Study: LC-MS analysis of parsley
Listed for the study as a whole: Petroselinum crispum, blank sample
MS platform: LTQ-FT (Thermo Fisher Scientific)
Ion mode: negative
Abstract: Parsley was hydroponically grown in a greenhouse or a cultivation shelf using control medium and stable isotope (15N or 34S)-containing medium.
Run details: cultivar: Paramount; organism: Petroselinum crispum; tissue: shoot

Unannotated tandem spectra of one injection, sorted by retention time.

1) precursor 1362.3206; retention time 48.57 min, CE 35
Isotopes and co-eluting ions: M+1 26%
635.229 <100>

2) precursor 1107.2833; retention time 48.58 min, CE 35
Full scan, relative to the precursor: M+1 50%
667.554 <100>
961.513 <87>
1046.594 <66>
1064.644 <64>
695.452 <61>
699.307 <61>
1019.254 <42>
640.479 <32>
1063.050 <24>
787.438 <23>
457.171 <16>

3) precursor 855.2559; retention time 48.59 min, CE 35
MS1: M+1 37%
383.151 <100>
766.830 <13>
810.343 <11>
599.470 <8>
819.140 <8>
795.678 <7>
725.566 <6>
707.445 <6>
679.323 <5>
811.305 <4>
793.330 <4>
737.411 <4>
734.312 <3>
631.045 <3>
723.419 <3>
426.107 <2>
692.609 <2>

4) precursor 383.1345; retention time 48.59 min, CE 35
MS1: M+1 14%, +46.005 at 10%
179.022 <100>
164.018 <28>

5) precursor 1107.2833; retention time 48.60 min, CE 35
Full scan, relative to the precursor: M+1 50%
1065.519 <100>
1064.543 <65>
933.302 <60>
811.583 <44>
1091.660 <29>
986.948 <26>
1073.533 <18>
1047.693 <15>
443.123 <15>
768.186 <15>
629.352 <13>
814.254 <12>
933.939 <9>
719.228 <8>
505.911 <8>
1022.401 <7>
695.743 <6>
1090.251 <4>

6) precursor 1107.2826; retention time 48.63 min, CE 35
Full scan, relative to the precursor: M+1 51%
1064.634 <100>
933.601 <42>
729.632 <21>
357.742 <20>
633.316 <15>
896.969 <15>
1077.146 <14>
518.189 <13>
1091.459 <12>
813.001 <11>
757.646 <11>
843.170 <9>
812.230 <8>
1065.456 <7>
925.900 <5>
970.689 <5>
1032.942 <4>

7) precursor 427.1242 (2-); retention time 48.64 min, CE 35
307.158 <100>
162.980 <39>
381.236 <36>
357.365 <17>
282.969 <15>
164.160 <14>
366.901 <12>
412.278 <12>
383.246 <11>
145.192 <8>
125.189 <8>
149.181 <8>
243.241 <7>
367.639 <7>
346.390 <6>
265.414 <6>
154.681 <6>
340.865 <6>
305.603 <5>
335.093 <2>
201.399 <2>
235.396 <2>

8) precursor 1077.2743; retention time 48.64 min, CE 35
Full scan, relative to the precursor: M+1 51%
1032.524 <100>
990.352 <67>
939.345 <61>
605.440 <53>
921.667 <49>
562.991 <46>
1046.733 <34>
991.345 <34>
777.196 <33>
865.286 <33>
933.334 <32>
1031.313 <26>
899.666 <25>
1033.654 <24>
607.224 <18>
901.726 <16>
745.185 <15>
1017.623 <15>
1058.484 <14>
1005.420 <14>
759.415 <13>
735.064 <12>
959.477 <12>
971.206 <12>
1041.487 <10>
648.600 <8>
753.571 <8>
975.588 <7>
641.306 <4>

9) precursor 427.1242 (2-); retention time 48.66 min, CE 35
307.159 <100>
381.123 <62>
383.043 <48>
355.302 <23>
283.229 <16>
163.067 <12>
337.329 <11>
265.050 <10>
385.297 <10>
295.235 <10>
345.311 <9>
264.146 <8>
289.090 <7>
311.263 <7>
391.078 <7>
347.025 <7>
222.849 <5>
171.229 <5>
255.158 <5>
191.270 <5>
366.023 <5>
339.060 <4>
263.164 <3>
296.128 <3>
309.228 <3>
145.371 <3>
380.347 <2>

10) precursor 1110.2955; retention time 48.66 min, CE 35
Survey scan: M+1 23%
1048.547 <100>
1065.682 <89>
906.456 <54>
977.919 <26>
888.273 <18>
633.794 <18>
530.033 <13>
947.542 <13>
933.526 <9>
815.526 <8>
1092.682 <7>

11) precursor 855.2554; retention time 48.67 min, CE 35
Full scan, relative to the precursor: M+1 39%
382.914 <100>
837.161 <63>
839.489 <57>
681.725 <54>
384.206 <53>
315.096 <40>
813.149 <39>
535.301 <34>
695.448 <33>
531.196 <31>
795.557 <29>
417.339 <29>
667.600 <23>
639.904 <20>
797.605 <17>
545.431 <15>
829.579 <12>
610.975 <9>
385.444 <9>

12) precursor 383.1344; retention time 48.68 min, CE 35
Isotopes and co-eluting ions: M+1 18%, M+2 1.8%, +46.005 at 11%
179.068 <100>
180.101 <73>
164.028 <25>
165.003 <17>

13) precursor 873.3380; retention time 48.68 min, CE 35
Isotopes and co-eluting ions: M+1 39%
829.036 <100>
457.253 <51>
665.605 <40>
711.574 <40>
855.761 <30>
729.345 <29>
434.450 <26>
641.369 <26>
617.218 <25>
813.424 <23>
345.277 <22>
553.630 <20>
810.071 <19>
710.690 <15>
403.159 <12>
812.657 <10>
707.196 <9>
787.402 <8>
587.596 <8>
854.639 <7>
493.571 <6>
577.946 <6>
793.729 <5>

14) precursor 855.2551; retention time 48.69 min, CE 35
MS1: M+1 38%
785.361 <100>
739.474 <95>
839.081 <87>
821.179 <72>
813.357 <70>
768.418 <70>
661.275 <54>
426.947 <53>
681.382 <51>
667.391 <45>
723.211 <38>
653.038 <26>
736.568 <21>
385.432 <18>
487.280 <17>
793.766 <15>
419.199 <12>
662.978 <9>
705.226 <7>

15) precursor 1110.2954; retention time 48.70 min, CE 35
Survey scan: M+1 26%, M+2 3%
933.494 <100>
934.536 <80>
1048.043 <43>
625.608 <42>
519.460 <29>
840.366 <24>
999.762 <19>
694.205 <18>
658.326 <16>
917.156 <15>
432.406 <9>

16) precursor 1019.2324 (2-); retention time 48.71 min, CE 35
975.435 <100>
635.113 <64>
843.080 <59>
631.068 <49>
563.129 <40>
678.827 <28>
545.203 <25>
843.745 <22>
959.932 <20>
587.432 <20>
575.584 <19>
339.436 <17>
1001.554 <15>
636.561 <13>
882.639 <10>
712.589 <9>
933.783 <8>
299.335 <6>
939.548 <6>
929.441 <4>
605.332 <2>

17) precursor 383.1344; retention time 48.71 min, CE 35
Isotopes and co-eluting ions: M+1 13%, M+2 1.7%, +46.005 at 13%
179.045 <100>
180.025 <75>
163.998 <26>
165.039 <21>

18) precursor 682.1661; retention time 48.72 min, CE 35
638.357 <100>
637.317 <12>
636.384 <8>
663.379 <5>
664.344 <3>

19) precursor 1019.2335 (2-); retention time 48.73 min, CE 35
843.616 <100>
975.588 <73>
635.405 <56>
842.915 <39>
563.469 <37>
974.377 <27>
299.429 <24>
1000.647 <21>
853.593 <20>
545.436 <18>
501.485 <14>
587.395 <13>
976.574 <13>
429.318 <12>
561.431 <11>
569.215 <11>
1000.009 <9>
1001.510 <9>
628.415 <9>
604.548 <7>
929.517 <7>
438.194 <7>
631.165 <5>
903.785 <5>
543.263 <3>

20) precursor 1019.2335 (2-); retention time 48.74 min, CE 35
563.195 <100>
843.445 <72>
975.519 <58>
635.276 <45>
1001.516 <30>
587.218 <28>
678.827 <23>
631.110 <20>
957.330 <19>
589.475 <16>
825.518 <14>
473.373 <10>
423.351 <7>
429.309 <7>
455.322 <6>
605.595 <5>
527.132 <4>
1330.339 <3>

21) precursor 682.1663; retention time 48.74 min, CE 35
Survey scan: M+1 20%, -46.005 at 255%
638.376 <100>
637.502 <21>
636.284 <10>
663.323 <9>
545.304 <9>
520.488 <5>
664.340 <5>
621.489 <5>
510.231 <5>
505.500 <4>
332.292 <4>
501.526 <3>
639.727 <3>
331.193 <3>
635.398 <2>
587.615 <2>

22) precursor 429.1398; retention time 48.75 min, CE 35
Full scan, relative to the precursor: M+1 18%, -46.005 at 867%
383.232 <100>
385.253 <36>
313.262 <17>
369.035 <15>
387.263 <13>
341.092 <12>
349.124 <10>
309.147 <8>
330.897 <8>
357.007 <7>
411.322 <7>
284.150 <6>
367.014 <5>
161.039 <5>
282.827 <5>
379.446 <5>
285.027 <4>
322.337 <4>
297.237 <4>
267.283 <4>
351.383 <4>
293.173 <3>
308.093 <2>

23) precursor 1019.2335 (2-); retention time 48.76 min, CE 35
843.590 <100>
1002.091 <28>
975.054 <26>
999.979 <17>
679.104 <15>
975.912 <14>
564.207 <12>
764.165 <10>
676.276 <10>
417.436 <9>
535.419 <9>
643.492 <7>
844.841 <7>
636.233 <7>
1000.984 <6>
456.334 <6>
528.040 <5>
681.701 <5>
693.648 <5>
355.430 <5>
811.441 <5>
599.583 <5>
962.012 <4>
847.921 <4>
630.670 <3>
386.327 <3>
983.340 <2>

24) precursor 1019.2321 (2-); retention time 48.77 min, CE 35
631.153 <100>
843.599 <84>
563.381 <73>
635.366 <55>
621.245 <33>
974.629 <33>
842.490 <32>
975.542 <31>
904.733 <24>
928.213 <22>
983.582 <21>
1000.387 <20>
493.508 <18>
686.084 <17>
615.170 <17>
796.629 <16>
1333.616 <14>
542.536 <10>
956.452 <10>
989.015 <7>
457.224 <7>
783.277 <6>

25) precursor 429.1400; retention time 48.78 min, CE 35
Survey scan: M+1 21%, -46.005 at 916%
383.108 <100>
341.261 <29>
241.204 <27>
308.968 <20>
317.126 <19>
399.346 <17>
401.387 <13>
262.183 <12>
247.066 <12>
387.145 <11>
349.324 <11>
413.215 <8>
285.033 <7>
267.135 <7>
369.367 <6>
409.190 <5>
323.336 <4>
283.272 <4>
310.308 <4>
263.145 <3>

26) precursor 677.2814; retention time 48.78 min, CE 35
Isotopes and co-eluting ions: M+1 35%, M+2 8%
645.448 <100>
617.409 <71>
520.187 <30>
659.358 <26>
627.689 <13>
627.085 <10>
536.600 <5>
353.149 <4>
585.397 <4>

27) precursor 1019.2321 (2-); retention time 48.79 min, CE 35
635.250 <100>
843.569 <50>
975.406 <42>
679.266 <35>
983.273 <23>
727.515 <21>
844.598 <17>
517.844 <10>
883.427 <10>
588.422 <10>
464.001 <10>
543.571 <8>
728.623 <7>
563.569 <7>
977.392 <6>
801.254 <6>
1001.466 <6>
339.463 <4>
520.806 <4>
626.402 <3>
593.669 <3>
807.668 <3>

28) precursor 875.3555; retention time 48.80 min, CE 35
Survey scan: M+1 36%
754.699 <100>
699.516 <81>
775.140 <80>
831.035 <73>
658.636 <72>
857.613 <58>
729.372 <58>
405.221 <48>
577.565 <42>
762.513 <37>
813.572 <30>

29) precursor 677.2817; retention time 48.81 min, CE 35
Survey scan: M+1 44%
645.320 <100>
617.292 <73>
659.288 <22>
585.273 <16>
627.269 <11>
520.279 <10>
541.370 <3>
583.335 <2>

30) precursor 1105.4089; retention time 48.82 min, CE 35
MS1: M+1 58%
1086.066 <100>
709.800 <7>
994.086 <4>
1085.390 <4>
601.509 <4>
876.113 <4>
485.180 <3>
1087.603 <3>
536.615 <3>
894.186 <2>
929.748 <2>

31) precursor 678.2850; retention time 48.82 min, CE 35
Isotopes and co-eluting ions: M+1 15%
618.273 <100>
646.492 <97>
660.336 <28>
628.462 <23>
659.465 <15>
542.224 <11>
521.147 <10>
602.468 <9>
618.924 <9>
645.264 <7>
601.157 <7>
627.491 <6>
489.091 <6>
585.639 <4>
617.131 <3>

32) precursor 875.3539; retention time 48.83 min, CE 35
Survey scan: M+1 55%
857.621 <100>
699.465 <50>
813.576 <31>
443.317 <24>
788.800 <18>
815.386 <17>
533.379 <9>
830.311 <8>

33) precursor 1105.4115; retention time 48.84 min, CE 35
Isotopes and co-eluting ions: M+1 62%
1086.000 <100>
874.329 <12>
956.139 <10>
976.117 <5>
647.652 <4>
724.322 <3>
1086.888 <2>
644.198 <2>
794.117 <2>

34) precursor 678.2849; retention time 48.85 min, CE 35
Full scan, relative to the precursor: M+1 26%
646.369 <100>
618.341 <62>
645.296 <50>
617.293 <40>
660.428 <22>
628.366 <12>
586.473 <11>
659.417 <10>
585.453 <9>
627.259 <6>
521.408 <5>
542.352 <5>
520.389 <3>
584.473 <2>

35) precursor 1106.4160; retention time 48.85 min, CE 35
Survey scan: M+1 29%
1086.072 <100>
1047.177 <11>
1087.204 <8>
874.181 <4>
1088.273 <4>
824.016 <3>
1067.442 <2>

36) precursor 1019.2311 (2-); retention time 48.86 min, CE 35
976.307 <100>
636.508 <46>
576.481 <20>
856.254 <17>
843.631 <14>
1002.309 <14>
1003.933 <13>
988.468 <13>
340.200 <12>
794.344 <10>
773.587 <10>
563.514 <9>
825.454 <9>
876.628 <9>
693.286 <9>
399.954 <8>
711.395 <8>
958.515 <8>
881.375 <8>
631.466 <8>
431.220 <5>
844.292 <5>
845.112 <5>
680.101 <5>
587.232 <5>
635.873 <4>
632.392 <4>
634.916 <3>
430.052 <3>

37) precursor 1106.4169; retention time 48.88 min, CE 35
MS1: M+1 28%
1085.927 <100>
1086.772 <23>
876.058 <15>
844.190 <8>
734.347 <8>
776.234 <7>
798.685 <6>
1066.079 <5>
894.172 <5>
1087.374 <5>
795.338 <5>
944.514 <5>
644.311 <5>
1066.976 <4>
589.208 <3>
1091.530 <3>
1063.649 <3>
1025.693 <2>
506.961 <2>

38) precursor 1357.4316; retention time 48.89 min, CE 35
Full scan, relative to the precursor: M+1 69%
934.489 <100>

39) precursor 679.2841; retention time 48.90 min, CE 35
635.200 <100>
646.324 <5>
618.356 <3>

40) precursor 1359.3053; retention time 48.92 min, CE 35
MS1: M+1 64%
1324.615 <100>
1326.676 <51>
635.084 <48>
1340.248 <11>
